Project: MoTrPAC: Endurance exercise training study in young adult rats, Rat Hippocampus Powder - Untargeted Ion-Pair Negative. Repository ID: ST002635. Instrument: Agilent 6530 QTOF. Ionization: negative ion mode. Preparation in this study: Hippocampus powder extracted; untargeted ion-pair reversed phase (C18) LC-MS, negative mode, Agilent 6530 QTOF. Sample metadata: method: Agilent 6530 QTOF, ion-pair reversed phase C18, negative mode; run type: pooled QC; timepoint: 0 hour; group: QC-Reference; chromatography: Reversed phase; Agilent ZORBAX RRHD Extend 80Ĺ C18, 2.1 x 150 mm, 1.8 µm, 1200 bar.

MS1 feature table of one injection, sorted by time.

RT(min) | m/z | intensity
15.67 | 656.316 | 8.8e2
15.67 | 912.444 | 8.4e2
15.67 | 1129.685 | 7.6e2
15.67 | 1076.783 | 7.6e2
15.67 | 868.122 | 6.3e2
15.68 | 918.390 | 2.0e3
15.68 | 698.172 | 1.6e3
15.68 | 1135.635 | 1.5e3
15.68 | 947.865 | 1.4e3
15.68 | 521.457 | 1.3e3
15.68 | 802.213 | 1.1e3
15.68 | 846.525 | 1.1e3
15.68 | 642.394 | 1.0e3
15.68 | 786.123 | 9.6e2
15.68 | 741.290 | 8.7e2
15.68 | 595.322 | 7.6e2
15.68 | 627.407 | 6.7e2
15.68 | 861.682 | 6.3e2
15.70 | 450.192 | 2.1e3
15.70 | 998.166 | 1.6e3
15.70 | 701.148 | 1.5e3
15.70 | 948.869 | 1.5e3
15.70 | 533.397 | 1.1e3
15.70 | 695.199 | 1.1e3
15.70 | 692.222 | 1.1e3
15.70 | 678.392 | 1.0e3
15.70 | 1025.841 | 9.9e2
15.70 | 711.544 | 9.8e2
15.70 | 613.397 | 8.6e2
15.70 | 871.099 | 8.2e2
15.70 | 644.440 | 7.2e2
15.70 | 827.272 | 7.0e2
15.72 | 604.530 | 1.4e3
15.72 | 611.223 | 9.2e2
15.72 | 448.219 | 9.2e2
15.72 | 998.744 | 8.6e2
15.72 | 422.176 | 7.0e2
15.72 | 534.400 | 7.0e2
15.73 | 1015.695 | 1.1e3
15.73 | 798.450 | 1.0e3
15.73 | 906.012 | 1.0e3
15.73 | 704.122 | 9.6e2
15.73 | 983.706 | 7.8e2
15.73 | 622.341 | 7.6e2
15.73 | 1151.911 | 6.7e2
15.73 | 920.028 | 6.4e2
15.75 | 681.488 | 1.7e3
15.75 | 760.585 | 1.4e3
15.75 | 499.203 | 1.1e3
15.75 | 801.426 | 6.4e2
15.77 | 788.593 | 1.3e3
15.77 | 852.611 | 1.3e3
15.77 | 713.297 | 6.9e2
15.77 | 764.555 | 6.8e2
15.78 | 496.230 | 1.8e3
15.78 | 389.306 | 1.5e3
15.78 | 887.575 | 1.4e3
15.78 | 1181.197 | 1.4e3
15.78 | 805.439 | 1.3e3
15.78 | 1053.209 | 1.1e3
15.78 | 570.336 | 8.0e2
15.78 | 883.250 | 8.0e2
15.78 | 654.429 | 7.3e2
15.80 | 547.473 | 2.4e3
15.80 | 540.366 | 1.6e3
15.80 | 798.272 | 1.3e3
15.80 | 790.586 | 1.2e3
15.80 | 884.602 | 1.1e3
15.80 | 791.591 | 9.8e2
15.80 | 349.238 | 9.5e2
15.80 | 997.746 | 8.6e2
15.80 | 805.617 | 7.9e2
15.80 | 628.320 | 7.5e2
15.82 | 352.211 | 1.2e3
15.82 | 619.471 | 1.2e3
15.82 | 635.525 | 1.2e3
15.82 | 554.301 | 9.1e2
15.82 | 1066.933 | 7.1e2
15.82 | 548.343 | 6.8e2
15.82 | 826.015 | 6.7e2
15.82 | 1003.996 | 6.5e2
15.83 | 1122.995 | 1.6e3
15.83 | 750.072 | 7.2e2
15.83 | 399.323 | 7.0e2
15.85 | 665.093 | 7.4e2
15.85 | 821.566 | 6.7e2
15.85 | 542.299 | 6.4e2
15.87 | 610.370 | 1.4e3
15.87 | 566.382 | 9.8e2
15.87 | 821.035 | 8.4e2
15.87 | 990.987 | 8.2e2
15.87 | 651.080 | 7.3e2
15.87 | 825.602 | 7.1e2
15.87 | 535.473 | 7.1e2
15.87 | 495.141 | 6.0e2
15.88 | 953.041 | 2.3e3
15.88 | 486.876 | 1.9e3
15.88 | 868.063 | 1.5e3
15.88 | 877.498 | 1.3e3
15.88 | 727.646 | 1.2e3
15.88 | 657.484 | 9.2e2
15.88 | 475.202 | 8.4e2
15.88 | 1083.723 | 8.0e2
15.88 | 970.348 | 7.4e2
15.88 | 561.358 | 6.9e2
15.90 | 715.415 | 2.1e3
15.90 | 1038.018 | 1.7e3
15.90 | 316.921 | 1.5e3
15.90 | 593.478 | 1.2e3
15.90 | 491.320 | 1.2e3
15.90 | 692.447 | 1.0e3
15.90 | 995.974 | 9.6e2
15.90 | 557.453 | 9.5e2
15.90 | 1079.226 | 7.8e2
15.90 | 1165.925 | 7.5e2
15.90 | 410.161 | 7.2e2
15.90 | 1080.947 | 6.8e2
15.90 | 701.404 | 6.8e2
15.90 | 576.373 | 6.7e2
15.92 | 401.899 | 2.5e3
15.92 | 633.485 | 1.3e3
15.92 | 469.255 | 1.2e3
15.92 | 736.056 | 9.9e2
15.92 | 396.146 | 9.3e2
15.92 | 624.388 | 9.1e2
15.92 | 390.310 | 9.0e2
15.92 | 792.589 | 8.9e2
15.92 | 712.440 | 8.8e2
15.92 | 1039.230 | 8.4e2
15.92 | 611.367 | 8.0e2
15.92 | 554.234 | 7.4e2
15.92 | 637.066 | 6.7e2
15.92 | 327.195 | 6.7e2
15.92 | 566.102 | 6.5e2
15.92 | 642.327 | 6.3e2
15.93 | 1160.128 | 2.3e3
15.93 | 571.854 | 2.3e3
15.93 | 472.230 | 1.9e3
15.93 | 656.472 | 1.0e3
15.93 | 450.299 | 9.4e2
15.93 | 627.364 | 7.8e2
15.93 | 580.118 | 7.0e2
15.93 | 835.050 | 6.6e2
15.93 | 1124.209 | 6.3e2
15.95 | 562.361 | 1.4e3
15.95 | 762.540 | 1.3e3
15.95 | 1012.179 | 1.2e3
15.95 | 644.316 | 9.8e2
15.95 | 829.265 | 8.7e2
15.95 | 647.289 | 8.3e2
15.95 | 961.617 | 6.7e2
15.97 | 905.200 | 2.4e3
15.97 | 552.351 | 1.3e3
15.97 | 1051.514 | 1.2e3
15.97 | 563.360 | 1.0e3
15.97 | 913.587 | 8.3e2
15.98 | 1173.627 | 1.9e3
15.98 | 834.531 | 1.4e3
15.98 | 523.326 | 1.4e3
15.98 | 848.542 | 8.8e2
15.98 | 806.616 | 7.3e2
16.00 | 508.341 | 2.2e3
16.00 | 746.383 | 1.6e3
16.00 | 831.360 | 1.1e3
16.00 | 568.316 | 9.3e2
16.00 | 1004.291 | 9.2e2
16.00 | 283.264 | 8.4e2
16.00 | 995.449 | 6.8e2
16.00 | 886.572 | 6.4e2
16.02 | 420.243 | 2.0e3
16.02 | 143.992 | 1.9e3
16.02 | 923.864 | 1.7e3
16.02 | 1190.721 | 1.5e3
16.02 | 834.334 | 1.4e3
16.02 | 849.548 | 1.1e3
16.02 | 1007.264 | 9.4e2
16.02 | 789.612 | 7.9e2
16.02 | 910.616 | 6.4e2
16.02 | 1013.246 | 6.1e2
16.02 | 1017.492 | 6.0e2
16.03 | 1033.530 | 1.7e3
16.03 | 861.690 | 1.5e3
16.03 | 665.473 | 1.4e3
16.03 | 510.166 | 1.4e3
16.03 | 835.541 | 1.1e3
16.03 | 758.532 | 1.0e3
16.03 | 620.323 | 7.9e2
16.03 | 789.444 | 7.2e2
16.05 | 922.289 | 1.9e3
16.05 | 1027.579 | 1.8e3
16.05 | 1141.800 | 1.4e3
16.05 | 630.390 | 1.2e3
16.05 | 1001.840 | 1.1e3
16.05 | 1112.558 | 8.3e2
16.05 | 919.311 | 8.1e2
16.05 | 983.822 | 7.7e2
16.05 | 1118.509 | 7.7e2
16.05 | 1024.607 | 7.3e2
16.05 | 1116.532 | 7.3e2
16.05 | 665.250 | 6.5e2
16.07 | 507.192 | 2.4e3
16.07 | 782.439 | 2.1e3
16.07 | 975.682 | 1.8e3
16.07 | 896.655 | 1.5e3
16.07 | 779.464 | 1.4e3
16.07 | 1089.898 | 1.2e3
16.07 | 439.140 | 1.2e3
16.07 | 671.196 | 1.2e3
16.07 | 594.396 | 1.2e3
16.07 | 509.392 | 1.0e3
16.07 | 674.171 | 1.0e3
16.07 | 595.542 | 9.8e2
16.07 | 627.414 | 8.6e2
16.07 | 702.638 | 6.9e2
16.08 | 437.144 | 2.4e3
16.08 | 589.195 | 2.3e3
16.08 | 549.343 | 2.1e3
16.08 | 785.413 | 1.8e3
16.08 | 593.467 | 1.8e3
16.08 | 703.411 | 1.7e3
16.08 | 495.299 | 1.3e3
16.08 | 592.168 | 1.3e3
16.08 | 838.315 | 1.0e3
16.08 | 978.656 | 9.9e2
16.08 | 750.566 | 9.5e2
16.08 | 596.444 | 8.5e2
16.08 | 595.143 | 7.4e2
16.08 | 867.417 | 7.3e2
16.08 | 616.316 | 6.9e2
16.08 | 130.945 | 6.4e2
16.10 | 583.243 | 1.6e3
16.10 | 924.867 | 1.4e3
16.10 | 668.223 | 7.9e2
16.10 | 1052.516 | 7.4e2
16.10 | 596.542 | 6.4e2
16.12 | 1097.221 | 1.3e3
16.12 | 611.366 | 1.2e3
16.12 | 502.246 | 1.0e3
16.12 | 402.298 | 8.6e2
16.13 | 726.451 | 2.4e3
16.13 | 609.486 | 2.3e3
16.13 | 608.393 | 1.4e3
16.13 | 723.477 | 1.3e3
16.13 | 1082.833 | 1.2e3
16.13 | 732.456 | 8.5e2
16.15 | 612.547 | 2.2e3
16.15 | 974.569 | 2.1e3
16.15 | 971.593 | 2.0e3
16.15 | 945.714 | 1.3e3
16.15 | 1194.831 | 7.3e2
16.15 | 691.491 | 6.5e2
16.15 | 679.447 | 6.2e2
16.17 | 609.261 | 2.1e3
16.17 | 685.519 | 1.6e3
16.17 | 720.480 | 1.6e3
16.17 | 968.617 | 1.4e3
16.17 | 646.427 | 1.3e3
16.17 | 381.175 | 1.3e3
16.17 | 621.160 | 1.2e3
16.17 | 647.434 | 1.1e3
16.17 | 535.412 | 1.1e3
16.17 | 424.191 | 9.2e2
16.17 | 1057.575 | 9.1e2
16.17 | 694.238 | 8.1e2
16.17 | 755.676 | 7.5e2
16.18 | 612.236 | 2.1e3
16.18 | 831.497 | 1.8e3
16.18 | 1021.742 | 1.7e3
16.18 | 1190.855 | 1.4e3
16.18 | 840.419 | 1.4e3
16.18 | 498.244 | 1.3e3
16.18 | 703.162 | 1.2e3
16.18 | 949.730 | 1.1e3
16.18 | 830.628 | 1.1e3
16.18 | 1059.544 | 1.1e3
16.18 | 1138.706 | 1.1e3
16.18 | 916.474 | 9.8e2
16.18 | 799.510 | 9.7e2
16.18 | 713.558 | 8.4e2
16.18 | 536.415 | 6.4e2
16.18 | 873.117 | 6.1e2
16.20 | 645.494 | 2.4e3
16.20 | 1056.705 | 2.0e3
16.20 | 646.497 | 1.8e3
16.20 | 919.450 | 1.8e3
16.20 | 613.526 | 1.4e3
16.20 | 430.213 | 1.3e3
16.20 | 776.582 | 1.3e3
16.20 | 1141.682 | 1.1e3
16.20 | 697.213 | 1.1e3
16.20 | 785.168 | 9.7e2
16.20 | 1004.425 | 9.3e2
16.20 | 790.764 | 6.5e2
16.20 | 1059.681 | 6.3e2
16.21 | 1193.963 | 1.6e3
16.21 | 922.423 | 1.6e3
16.21 | 754.672 | 1.6e3
16.21 | 700.187 | 1.2e3
16.21 | 621.557 | 1.0e3
16.21 | 802.482 | 9.4e2
16.21 | 1007.398 | 8.0e2
16.21 | 706.136 | 7.5e2
16.21 | 1010.366 | 6.7e2
16.23 | 648.471 | 1.6e3
16.23 | 788.138 | 1.1e3
16.23 | 1028.860 | 9.2e2
16.23 | 1168.697 | 8.0e2
16.25 | 536.182 | 2.4e3
16.25 | 951.884 | 1.1e3
16.25 | 423.260 | 9.3e2
16.25 | 683.430 | 7.4e2
16.26 | 615.211 | 2.1e3
16.26 | 531.236 | 2.0e3
16.26 | 790.585 | 1.5e3
16.26 | 818.624 | 1.3e3
16.26 | 730.473 | 1.1e3
16.26 | 682.418 | 1.1e3
16.26 | 768.552 | 9.8e2
16.26 | 496.305 | 6.8e2
16.26 | 835.049 | 6.6e2
16.28 | 549.293 | 1.7e3
16.28 | 804.226 | 1.5e3
16.28 | 889.203 | 1.4e3
16.28 | 546.316 | 8.2e2
16.28 | 658.491 | 7.3e2
16.30 | 634.270 | 1.7e3
16.30 | 1144.135 | 1.1e3
16.30 | 1059.159 | 1.0e3
16.30 | 981.801 | 6.3e2
16.31 | 949.880 | 2.3e3
16.31 | 719.248 | 1.5e3
16.31 | 426.234 | 1.1e3
16.31 | 655.490 | 8.0e2
16.31 | 410.163 | 7.4e2
16.31 | 1009.838 | 7.2e2
16.31 | 913.766 | 6.6e2
16.31 | 983.813 | 6.4e2
16.33 | 460.184 | 6.3e2
16.35 | 270.252 | 1.4e3
16.35 | 706.548 | 8.7e2
16.36 | 569.359 | 1.1e3
16.36 | 495.138 | 7.3e2
16.38 | 444.314 | 1.1e3
16.38 | 1066.932 | 7.6e2
16.38 | 1167.695 | 6.8e2
16.38 | 906.011 | 6.6e2
16.38 | 1039.020 | 6.5e2
16.40 | 728.640 | 1.0e3
16.40 | 566.385 | 9.4e2
16.40 | 919.027 | 8.9e2
16.40 | 896.980 | 7.7e2
16.41 | 693.504 | 2.4e3
16.41 | 637.519 | 2.2e3
16.41 | 696.478 | 2.2e3
16.41 | 443.247 | 1.5e3
16.41 | 830.628 | 1.1e3
16.41 | 915.739 | 8.6e2
16.41 | 508.240 | 7.5e2
16.41 | 297.153 | 7.2e2
16.41 | 489.177 | 7.0e2
16.43 | 474.246 | 2.1e3
16.43 | 1122.995 | 2.0e3
16.43 | 834.048 | 9.5e2
16.45 | 477.220 | 1.4e3
16.45 | 794.580 | 1.3e3
16.45 | 615.536 | 1.1e3
16.45 | 975.898 | 7.5e2
16.45 | 736.057 | 7.0e2
16.45 | 559.221 | 7.0e2
16.45 | 990.989 | 6.4e2
16.46 | 401.899 | 2.5e3
16.46 | 486.876 | 1.7e3
16.46 | 886.575 | 1.5e3
16.46 | 913.585 | 1.0e3
16.46 | 386.329 | 8.3e2
16.46 | 467.286 | 6.9e2
16.46 | 769.323 | 6.6e2
16.46 | 1173.955 | 6.4e2
16.48 | 571.854 | 2.3e3
16.48 | 596.393 | 2.2e3
16.48 | 886.585 | 1.1e3
16.48 | 577.520 | 8.0e2
16.48 | 1165.926 | 6.9e2
16.50 | 861.503 | 1.6e3
16.50 | 433.255 | 1.5e3
16.50 | 492.320 | 1.4e3
16.50 | 599.505 | 1.1e3
16.50 | 854.301 | 9.9e2
16.50 | 352.250 | 9.7e2
16.50 | 539.505 | 9.4e2
16.50 | 561.486 | 8.0e2
16.50 | 774.585 | 6.8e2
16.51 | 436.230 | 1.6e3
16.51 | 929.113 | 1.3e3
16.51 | 339.201 | 1.1e3
16.51 | 840.581 | 7.4e2
16.51 | 521.206 | 7.2e2
16.51 | 981.956 | 6.7e2
16.51 | 867.540 | 6.5e2
16.53 | 556.981 | 9.2e2
